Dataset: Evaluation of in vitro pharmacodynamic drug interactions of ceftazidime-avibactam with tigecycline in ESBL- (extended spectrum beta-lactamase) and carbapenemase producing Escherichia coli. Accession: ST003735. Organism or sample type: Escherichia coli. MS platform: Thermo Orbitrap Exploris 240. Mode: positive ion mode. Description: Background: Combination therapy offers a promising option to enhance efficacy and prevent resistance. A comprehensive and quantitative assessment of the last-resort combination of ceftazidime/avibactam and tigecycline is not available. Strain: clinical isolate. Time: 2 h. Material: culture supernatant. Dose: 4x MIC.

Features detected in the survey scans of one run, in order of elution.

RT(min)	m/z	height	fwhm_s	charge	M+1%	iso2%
5.90	512.271	6.4e5	7	-	-	-
5.92	288.191	2.0e6	7	-	-	-
5.92	182.081	1.7e6	11	-	-	-
5.92	502.323	1.3e6	7	1	26	-
5.92	500.223	9.1e5	6	-	-	-
5.92	147.121	7.1e5	8	-	-	-
5.93	104.053	5.0e6	4	-	-	-
5.93	500.307	3.4e6	8	1	23	-
5.93	70.064	3.2e6	18	-	-	-
5.93	566.318	1.8e6	6	1	29	-
5.93	571.344	1.8e6	7	1	32	-
5.93	574.344	1.6e6	10	1	32	-
5.93	617.386	1.0e6	7	1	31	-
5.93	352.186	8.8e5	7	-	-	-
5.93	370.174	8.1e5	15	-	-	-
5.93	312.132	7.1e5	6	-	-	-
5.95	495.281	2.8e6	6	1	31	-
5.95	429.271	1.8e6	12	1	29	-
5.95	302.150	1.6e6	6	-	-	-
5.95	144.102	1.1e6	9	-	-	-
5.95	136.076	1.1e6	6	-	-	-
5.95	559.344	9.9e5	6	-	-	-
5.95	497.260	6.1e5	8	-	-	-
5.95	554.318	6.0e5	7	-	-	-
5.96	488.307	4.4e6	6	1	21	-
5.96	274.176	3.1e6	7	1	15	-
5.96	76.076	2.6e6	8	1	6	-
5.96	217.097	6.9e5	7	-	-	-
5.98	131.118	6.3e6	8	1	7	-
5.98	152.054	5.2e6	5	-	-	-
5.98	357.213	4.7e6	7	1	20	-
5.98	273.156	1.1e6	12	-	-	-
5.98	114.091	9.6e5	8	-	-	-
5.98	630.316	9.1e5	7	1	44	-
6.00	578.321	2.9e6	7	1	25	-
6.00	397.244	2.5e6	13	-	-	-
6.00	61.010	1.4e6	4	-	-	-
6.00	74.060	1.1e6	19	-	-	-
6.00	344.145	9.6e5	8	-	-	-
6.00	213.160	8.1e5	8	-	-	-
6.00	706.380	6.2e5	7	-	-	-
6.01	543.313	1.5e6	8	1	31	-
6.01	643.347	9.6e5	7	1	34	-
6.01	603.316	9.6e5	6	1	33	-
6.01	681.384	7.2e5	7	1	30	-
6.03	355.161	8.9e5	7	-	-	-
6.04	201.123	6.2e6	9	1	12	-
6.04	699.340	5.7e6	6	1	35	12
6.04	173.128	5.2e6	8	1	9	-
6.04	721.322	2.3e6	7	1	36	-
6.04	471.292	2.1e6	6	1	29	-
6.04	248.111	1.7e6	6	-	-	-
6.04	358.161	1.7e6	8	1	17	-
6.04	248.108	1.7e6	7	-	-	-
6.04	472.285	1.4e6	20	-	-	-
6.04	737.297	8.0e5	7	1	38	-
6.04	61.778	7.0e5	6	-	-	-
6.04	606.316	6.5e5	7	-	-	-
6.06	372.156	5.8e6	9	1	19	4
6.06	376.153	1.1e6	8	-	-	-
6.06	628.300	7.3e5	7	-	-	-
6.06	709.379	6.0e5	7	-	-	-
6.07	655.314	3.3e6	6	1	33	-
6.07	511.287	2.9e6	10	1	31	9
6.07	575.321	2.1e6	6	1	25	-
6.07	677.296	2.1e6	5	1	26	-
6.07	693.270	6.0e5	4	-	-	-
6.09	520.279	6.4e6	6	1	25	4
6.09	532.280	2.3e6	7	1	26	-
6.09	611.288	1.4e6	4	-	-	-
6.09	157.097	1.3e6	15	-	-	-
6.09	445.265	7.2e5	7	-	-	-
6.09	633.270	7.1e5	5	-	-	-
6.10	471.281	5.1e6	20	-	-	-
6.10	344.104	4.3e6	6	1	14	-
6.10	378.202	3.7e6	8	1	21	-
6.10	328.130	2.5e6	6	-	-	-
6.10	138.055	1.8e6	10	-	-	-
6.10	138.048	1.7e6	11	-	-	-
6.10	531.295	1.6e6	6	1	25	-
6.10	657.324	1.2e6	6	1	30	-
6.10	129.102	9.6e5	17	-	-	-
6.10	109.063	8.2e5	13	-	-	-
6.10	508.279	7.9e5	6	-	-	-
6.10	224.139	5.8e5	10	-	-	-
6.12	330.202	4.3e6	6	1	21	-
6.12	102.055	3.8e6	12	-	-	-
6.12	265.155	1.6e6	10	1	18	-
6.12	613.298	1.5e6	5	1	22	-
6.12	400.186	1.4e6	6	1	28	-
6.12	320.197	1.3e6	8	1	29	-
6.12	316.198	1.2e6	7	-	-	-
6.12	667.377	1.1e6	8	1	34	-
6.12	663.370	8.9e5	7	1	36	-
6.12	226.082	8.4e5	11	-	-	-
6.12	352.021	6.8e5	8	-	-	-
6.12	483.292	5.8e5	14	-	-	-
6.13	308.158	5.2e6	7	1	17	-
6.13	287.173	2.7e6	7	-	-	-
6.13	61.011	2.5e6	8	-	-	-
6.13	151.058	2.5e6	13	-	-	-
6.13	211.144	2.5e6	8	1	14	-
6.13	183.149	1.8e6	7	1	12	-
6.13	251.114	1.6e6	8	-	-	-
6.13	519.255	1.0e6	8	1	29	-
6.13	197.128	1.0e6	11	-	-	-
6.13	505.276	1.0e6	7	1	26	-
6.13	615.370	8.4e5	5	1	45	-
6.13	284.171	6.6e5	12	-	-	-
6.13	71.544	6.2e5	5	-	-	-
6.13	601.355	6.0e5	8	-	-	-
6.15	150.054	2.6e6	10	-	-	-
6.15	491.250	2.4e6	6	1	28	-
6.15	245.149	1.1e6	8	-	-	-
6.15	87.026	1.1e6	13	-	-	-
6.15	228.418	6.7e5	8	-	-	-
6.15	158.068	5.8e5	7	-	-	-
6.17	470.297	2.7e6	9	1	29	-
6.17	511.323	1.7e6	6	1	24	-
6.17	150.063	1.1e6	9	-	-	-
6.18	400.219	3.0e6	10	1	17	-
6.18	645.381	1.6e6	7	1	34	-
6.18	352.187	1.5e6	7	1	23	-
6.18	313.121	1.3e6	6	-	-	-
6.18	185.128	1.1e6	10	-	-	-
6.18	204.136	8.4e5	10	-	-	-
6.18	302.207	8.2e5	7	-	-	-
6.18	465.232	8.0e5	10	1	32	-
6.18	481.205	6.2e5	11	-	-	-
6.20	157.133	2.5e6	10	1	9	-
6.20	527.282	1.2e6	7	-	-	-
6.20	556.333	1.0e6	11	1	29	-
6.20	60.055	8.2e5	4	-	-	-
6.20	308.124	6.1e5	5	-	-	-
6.20	659.396	6.0e5	9	-	-	-
6.21	443.250	4.5e6	14	1	24	-
6.21	457.265	2.0e6	20	-	-	-
6.21	419.145	2.0e6	6	1	25	-
6.23	200.103	2.0e6	17	-	-	-
6.23	588.359	9.7e5	7	1	35	-
6.23	203.145	9.1e5	7	-	-	-
6.23	229.118	6.0e5	16	-	-	-
6.23	457.277	5.7e5	7	-	-	-
6.24	90.055	2.7e6	8	-	-	-
6.24	599.376	1.0e6	6	1	33	-
6.24	733.433	9.1e5	6	1	36	-
6.24	433.277	6.9e5	6	-	-	-
6.24	412.184	6.6e5	7	-	-	-
6.26	555.244	1.2e6	14	-	-	-
6.26	369.249	9.4e5	10	-	-	-
6.26	226.147	6.4e5	4	-	-	-
6.27	115.086	3.0e6	4	-	-	-
6.27	227.152	6.5e5	13	-	-	-
6.27	674.386	5.7e5	8	-	-	-
6.29	60.056	5.0e6	7	-	-	-
6.29	473.282	1.1e6	6	-	-	-
6.29	508.287	1.0e6	7	1	32	-
6.29	452.190	8.0e5	7	-	-	-
6.29	436.216	6.9e5	11	-	-	-
6.29	215.132	6.6e5	16	-	-	-
6.30	414.234	4.6e6	9	-	-	-
6.30	209.128	2.3e6	12	1	14	-
6.30	419.261	2.2e6	8	1	24	-
6.30	429.270	1.2e6	8	1	27	-
6.30	456.209	9.2e5	7	-	-	-
6.32	449.239	6.2e6	12	1	23	4
6.32	585.360	3.4e6	10	1	29	-
6.32	74.060	1.3e6	4	-	-	-
6.32	683.371	9.6e5	17	-	-	-
6.32	471.221	8.2e5	15	-	-	-
6.32	431.250	8.1e5	6	-	-	-
6.32	399.224	6.5e5	10	-	-	-
6.34	359.145	1.5e6	6	1	25	-
6.34	487.195	7.9e5	15	-	-	-
6.35	120.081	4.9e6	20	-	-	-
6.35	226.130	4.0e6	7	1	11	-
6.35	172.097	3.1e6	7	1	10	-
6.35	441.234	2.8e6	19	1	23	-
6.35	215.133	1.1e6	5	-	-	-
6.35	215.132	1.1e6	11	-	-	-
6.35	191.118	1.0e6	6	-	-	-
6.35	462.234	9.5e5	8	1	22	-
6.35	216.136	9.0e5	12	-	-	-
6.35	415.238	8.0e5	10	-	-	-
6.35	84.081	6.0e5	12	-	-	-
6.37	398.168	5.8e6	7	1	18	8
6.37	320.171	5.6e6	7	1	22	-
6.37	145.108	5.0e6	8	1	9	-
6.37	491.250	3.7e6	7	1	33	-
6.37	243.134	3.3e6	25	1	12	-
6.37	582.324	3.2e6	8	1	31	-
6.37	130.050	2.9e6	8	-	-	-
6.37	638.339	9.8e5	7	1	33	-
6.37	472.276	8.3e5	8	-	-	-
6.37	675.391	6.4e5	7	-	-	-
6.37	361.210	6.1e5	7	-	-	-
6.37	238.120	6.0e5	6	-	-	-
6.37	757.373	5.8e5	5	1	50	-
6.38	382.195	5.4e6	7	1	17	-
6.38	719.417	3.9e6	6	1	43	9
